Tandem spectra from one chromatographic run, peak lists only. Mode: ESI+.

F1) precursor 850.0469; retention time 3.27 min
strong (>30%): 808.0002 850.0449
medium (5-30%): 543.9619 583.9638 675.9976 708.4828 808.9472 809.0027
weak (<5%): 175.9937 291.9510 319.9398 321.9181 343.9733 429.9495 438.9059 449.8280 451.9555 452.3267 485.9103 544.9567 578.7535 590.4631 594.0220 635.9653 649.4443 652.7568 669.3386 675.8873 677.9860 687.7950 705.8588 732.7853 748.3897 760.8882 774.7592 807.9279

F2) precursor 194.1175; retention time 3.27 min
strong (>30%): 194.1209
medium (5-30%): 116.9693 131.0049 148.0454 148.9891 149.0185 152.9370 164.9830 165.0052 166.0044 180.1272 188.9692

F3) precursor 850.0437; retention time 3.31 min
strong (>30%): 808.0010
medium (5-30%): 246.9129 329.9798 339.9413 566.4087 675.9543 808.9976 850.0397
weak (<5%): 242.2424 245.9906 298.9163 304.9986 315.9548 319.9397 324.9790 343.1806 363.8867 432.9168 441.8389 454.9461 457.7688 465.0053 523.9481 530.8278 532.8725 552.0961 562.9814 570.3276 571.7939 673.2301 674.9084 696.9616 714.5862 714.8552 729.4663 807.7477

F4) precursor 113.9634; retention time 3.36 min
strong (>30%): 111.9955 113.9619
medium (5-30%): 90.9459 95.0155

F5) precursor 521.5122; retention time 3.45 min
strong (>30%): 498.4993 498.9981 507.4952
medium (5-30%): 95.0132 149.0130 162.0194 186.9730 205.0047 237.0256 242.9818 248.9303 252.9067 276.9200 280.0094 288.9794 316.8818 350.9366 355.9585 368.0039 374.9693 376.9883 382.9692 395.4798 402.9625 405.9565 409.0630 410.9856 425.9543 441.1705 445.5191 450.9658 452.8653 455.0121 465.9312 470.4695 508.0323

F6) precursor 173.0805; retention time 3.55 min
strong (>30%): 150.0150 173.0780
medium (5-30%): 84.9593 127.0757 130.9661 131.9196 132.9302 149.0141 149.9446 149.9910 151.9382 164.9981

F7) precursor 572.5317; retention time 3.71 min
strong (>30%): 149.0138 526.5067 527.0047
medium (5-30%): 131.0000 155.9796 169.9829 170.9472 175.9803 188.0090 237.0028 272.3250 278.9202 283.9181 286.9085 299.9149 348.9306 350.9413 403.9247 407.0962 419.9130 438.8853 442.4991 448.0549 456.4692 479.9496 488.9745 490.5643 526.7433 527.2478 527.5101 531.0718 535.4960 541.7985 543.4959 547.0257 566.9536

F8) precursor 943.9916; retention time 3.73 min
strong (>30%): 943.9896
medium (5-30%): 149.0735 197.0851 197.1044 303.9658 306.8167 331.9500 391.4333 397.4256 400.9337 408.9461 411.2327 412.4945 413.2413 422.5192 442.8364 466.9552 540.2336 553.9285 578.8087 578.9509 595.8864 692.9063 693.4339 704.7714 715.9610 716.6284 755.6404 760.0419 801.0294 812.9869 918.0327 918.5943 925.7880 937.0939 939.8298

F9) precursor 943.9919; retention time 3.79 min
strong (>30%): 944.0049
medium (5-30%): 115.0362 175.0690 299.2119 382.1248 390.4471 405.3330 418.8817 450.3969 466.8845 468.2116 479.5666 489.2664 504.7566 504.8293 516.7923 518.5466 610.7786 646.6872 650.0306 652.6795 710.9992 711.0676 713.3626 736.8757 757.8818 766.2824 768.2881 778.7546 792.3696 837.3793 852.8254 854.0151 934.4413 937.6118 940.0696

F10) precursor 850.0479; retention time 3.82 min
strong (>30%): 807.9998 850.0472
medium (5-30%): 177.8953 190.0992 319.8420 319.9342 368.0279 431.9456 543.9399 563.9661 675.9760 694.0014 808.9947
weak (<5%): 221.1283 296.1238 320.9262 332.9727 360.9273 388.9926 399.2742 422.8112 447.8180 527.3828 546.8484 564.3633 594.9465 600.9762 611.2522 657.9662 671.0994 731.5670 734.7288 734.9146 742.3896 770.7678 810.0862

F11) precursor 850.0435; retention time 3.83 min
strong (>30%): 808.0047
medium (5-30%): 319.9372 339.0052 380.2972 440.9265 550.3366 563.9758 606.9086 644.6900 675.9775 693.9761 717.9885 765.5814 807.8992 809.0146 850.0405
weak (<5%): 129.0947 166.0913 201.1200 207.9538 245.9337 259.9677 282.1468 355.0088 388.9731 432.9222 469.9741 512.7946 541.9567 557.7339 581.6748 696.8273 697.5230 776.9212 808.8320 809.5253

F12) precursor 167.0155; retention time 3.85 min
strong (>30%): 84.9593 125.9873 143.9969
medium (5-30%): 84.9415 102.9740 114.0159 120.9818 124.9917 130.9822 131.0676 147.9972 149.0170 150.0138 150.1033 153.0211 155.9746 161.9853 162.0108 163.0149 164.9952

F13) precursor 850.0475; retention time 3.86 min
strong (>30%): 807.9935 850.0419
medium (5-30%): 129.1041 138.0620 226.0853 319.9473 333.0030 384.9380 474.3125 543.9564 563.9629 568.9583 633.9490 693.9766 766.5385 807.9229 809.0051 810.0080
weak (<5%): 188.1501 231.0898 236.9601 258.9870 311.2215 341.9277 368.9767 461.3925 465.3212 475.2167 515.7299 530.8036 594.3483 627.8063 675.9664 767.4931 770.8841 811.0314

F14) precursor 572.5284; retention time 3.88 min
strong (>30%): 526.5080 527.0106
medium (5-30%): 149.0118 153.0037 164.9880 210.9626 258.9882 286.9471 291.0230 296.3598 333.9327 338.9557 348.9917 354.9309 360.0298 384.9577 387.0237 387.8967 399.1970 411.0240 411.8858 431.9455 453.9607 458.9367 469.1870 501.1796 511.0669 526.4020 527.1441 540.9067 543.5068 547.0308 547.5240 549.0148 552.4307 552.5125

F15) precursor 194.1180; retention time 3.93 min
strong (>30%): 194.1210
medium (5-30%): 120.9996 135.0423 148.0032 151.0111 154.9741 157.0076 164.9397 170.9496 179.0487

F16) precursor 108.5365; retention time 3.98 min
strong (>30%): 81.0429 87.0042 95.0144 96.0087 98.0167
medium (5-30%): 99.8578

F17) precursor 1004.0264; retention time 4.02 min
strong (>30%): 943.9850
medium (5-30%): 115.0377 121.8832 185.0423 196.0809 307.8506 342.1661 379.0638 452.9279 454.8495 456.8250 459.8336 476.9017 480.8018 488.7883 499.1314 556.5130 563.3699 579.0209 621.9224 650.4583 718.6781 719.0212 723.0698 738.7159 750.3511 763.2720 837.7352 856.8281 876.9868 877.9708 880.2153 893.7281 926.8139 944.9056 944.9855

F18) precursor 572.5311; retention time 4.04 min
strong (>30%): 526.5105
medium (5-30%): 112.9921 131.0092 148.9928 149.0147 167.0273 221.0317 234.9344 245.9404 268.9077 286.1489 289.0005 298.9710 300.1159 324.9387 341.2165 344.7676 348.9689 375.9639 377.9749 385.8585 393.0233 421.0081 446.8931 447.5016 471.9415 472.1243 472.2686 480.1945 504.9533 510.9886 520.0878 526.7476 542.0283 543.4995 565.9636

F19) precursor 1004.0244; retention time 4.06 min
strong (>30%): 943.9944
medium (5-30%): 185.1229 205.0686 212.8519 312.0529 378.1437 378.8752 395.0106 414.2264 417.1854 427.4642 434.3183 456.9882 495.9997 515.8272 529.4259 657.0275 658.3497 678.8342 678.9611 738.9778 748.9855 788.7095 806.9830 818.6484 864.7701 866.7719 873.3171 875.8517 897.5175 906.6776 943.9155 944.9836 946.0027 949.1611 960.7683

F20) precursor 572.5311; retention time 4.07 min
strong (>30%): 526.5103
medium (5-30%): 130.9987 135.0011 149.0157 185.0984 207.8359 219.0057 243.9399 277.8748 293.8241 298.2456 299.9284 319.9333 322.8627 325.1111 328.3580 353.7607 366.9123 396.2121 420.0204 425.0624 435.0348 440.7961 451.4930 454.6602 485.0982 489.3350 491.4014 495.4698 507.4903 526.4449 527.0138 527.3700 527.5125 528.4969 543.4977

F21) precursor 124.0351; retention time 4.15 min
strong (>30%): 80.0487 124.0379

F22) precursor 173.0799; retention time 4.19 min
strong (>30%): 149.9414 150.0143 173.0809
medium (5-30%): 96.9966 104.0078 112.9590 116.9295 118.9056 120.9771 122.0169 127.0384 131.9317 148.9769 149.0498 150.9666 151.0168 151.9352 154.0292 158.0090 159.9692 161.0600 167.9632 170.0034

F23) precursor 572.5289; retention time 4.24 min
strong (>30%): 526.5081
medium (5-30%): 86.9758 106.0648 131.0020 148.9916 149.0073 167.0233 187.9778 214.8711 216.0852 256.9681 277.9372 278.9502 289.1830 290.2120 320.9068 322.9391 337.2100 360.9307 366.9135 392.8962 401.4490 447.1512 459.9390 504.0116 513.0631 526.4448 527.0157 527.9927 532.9042 535.5209 537.0125 547.0287 550.4781 550.9446 553.0838

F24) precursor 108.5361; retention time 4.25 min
strong (>30%): 93.0225 96.0130 103.0143 105.0268
medium (5-30%): 90.9014 95.0132 98.0098

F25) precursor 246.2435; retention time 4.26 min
strong (>30%): 246.2457
medium (5-30%): 131.0016 149.0201 184.9864 185.0093 202.0816 202.2171 207.0118 226.9825 243.0436 244.2045

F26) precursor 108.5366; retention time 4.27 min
strong (>30%): 87.0042 96.0093 98.0155

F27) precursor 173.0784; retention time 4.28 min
strong (>30%): 150.0163 173.0802
medium (5-30%): 84.0826 99.0824 148.9676 149.0174 149.9382 167.9503

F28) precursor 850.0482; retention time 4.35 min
strong (>30%): 808.0023 850.0478
medium (5-30%): 245.9328 299.9345 441.3955 543.9553 552.7159 581.9737 584.0029 675.9804 808.9903 810.0015
weak (<5%): 101.0775 212.9136 244.1294 380.9429 405.2324 460.8876 488.2891 497.4310 527.2607 542.8252 548.2982 550.3331 568.7373 621.8237 631.7607 640.3793 655.9619 686.8965 695.7305 708.3311 727.3508 762.9413 809.0394 846.1710

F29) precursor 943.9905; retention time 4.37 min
strong (>30%): 943.9976
medium (5-30%): 158.1171 179.0874 185.0589 186.1272 198.0929 217.0667 255.0881 266.1098 287.1384 293.1169 309.1594 314.9995 328.0893 362.1786 386.1760 386.8961 439.8336 446.0323 462.8808 482.7636 498.2858 518.1636 577.9179 620.2760 624.8949 661.0670 662.6017 682.6775 811.5520 812.8193 813.8312 833.9915 901.8354 939.9200 941.4566

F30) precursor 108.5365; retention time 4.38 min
strong (>30%): 87.0044 99.9460 100.0292 105.0294
medium (5-30%): 105.9570

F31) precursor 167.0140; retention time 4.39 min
strong (>30%): 84.9600 125.9876 143.9958 162.0061
medium (5-30%): 102.9699 112.9680 138.9951 146.0203 149.0136 164.0624 167.0171

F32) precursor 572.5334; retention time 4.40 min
strong (>30%): 526.5031 527.0156
medium (5-30%): 98.9765 131.0068 137.0120 149.0105 167.0302 220.9559 234.0760 248.9126 267.9422 294.9744 313.2086 321.8951 331.9492 345.9045 356.9604 397.0992 420.0346 420.9381 431.2463 451.4923 454.9623 476.4827 478.9919 485.0138 490.9473 508.9672 519.8657 526.8007 530.9526 535.5143 540.0215 562.0437 565.8639 565.9597

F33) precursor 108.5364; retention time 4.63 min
strong (>30%): 87.0068 96.0084
medium (5-30%): 100.0257

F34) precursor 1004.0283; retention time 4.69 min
strong (>30%): 943.9899
medium (5-30%): 132.0835 178.0510 207.0569 216.0988 285.1428 316.9731 325.1526 342.9184 360.1374 385.2297 433.2115 434.4597 450.8703 496.9009 517.1121 519.0121 530.8776 571.3533 590.2457 626.1574 641.3492 682.8931 696.3660 738.8308 858.7824 863.2543 907.7587 944.7300 944.9952 964.9822 965.1756 972.4003 973.1694 986.0729 996.7030

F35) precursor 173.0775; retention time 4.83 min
strong (>30%): 132.0050 150.0138 173.0786
medium (5-30%): 74.9299 117.0521 122.0237 130.0380 145.0297 149.9417 149.9716 150.9729 151.9315 163.0301 164.8226 165.0080 168.0255
weak (<5%): 167.1586

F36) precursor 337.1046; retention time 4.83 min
strong (>30%): 337.1022
medium (5-30%): 80.9499 99.9845 149.0106 204.1298 208.8549 208.9765 235.8758 254.9516 262.9988 281.2350 287.0054 297.9310 318.9593 331.0021 331.2112 335.0975
weak (<5%): 277.8727 314.9262

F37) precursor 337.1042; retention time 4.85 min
strong (>30%): 337.1055
medium (5-30%): 80.9497 148.9666 184.9823 194.9881 244.9204 260.9378 267.9686 301.9238 304.0221 319.2820 321.1399 330.1881 335.1928 335.2136
weak (<5%): 151.0104 153.0928 155.0855 170.9618 257.9846 262.9091 270.8938 279.2361 292.9569 294.9792 300.0658 312.8979 313.2887 313.8554 317.1354 317.9555 332.1705 335.2598

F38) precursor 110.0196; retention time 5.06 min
strong (>30%): 87.0042 96.0098
medium (5-30%): 87.9994 95.0125 108.0160

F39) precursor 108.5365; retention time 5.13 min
strong (>30%): 86.0252 87.0064 96.9981 99.0152 107.0210

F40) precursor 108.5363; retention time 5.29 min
strong (>30%): 95.0135 96.0101 105.0317
medium (5-30%): 87.0026

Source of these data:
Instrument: maXis
Study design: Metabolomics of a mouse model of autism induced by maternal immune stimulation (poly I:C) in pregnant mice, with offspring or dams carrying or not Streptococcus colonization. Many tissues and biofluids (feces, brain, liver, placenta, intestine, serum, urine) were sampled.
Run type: blank
Data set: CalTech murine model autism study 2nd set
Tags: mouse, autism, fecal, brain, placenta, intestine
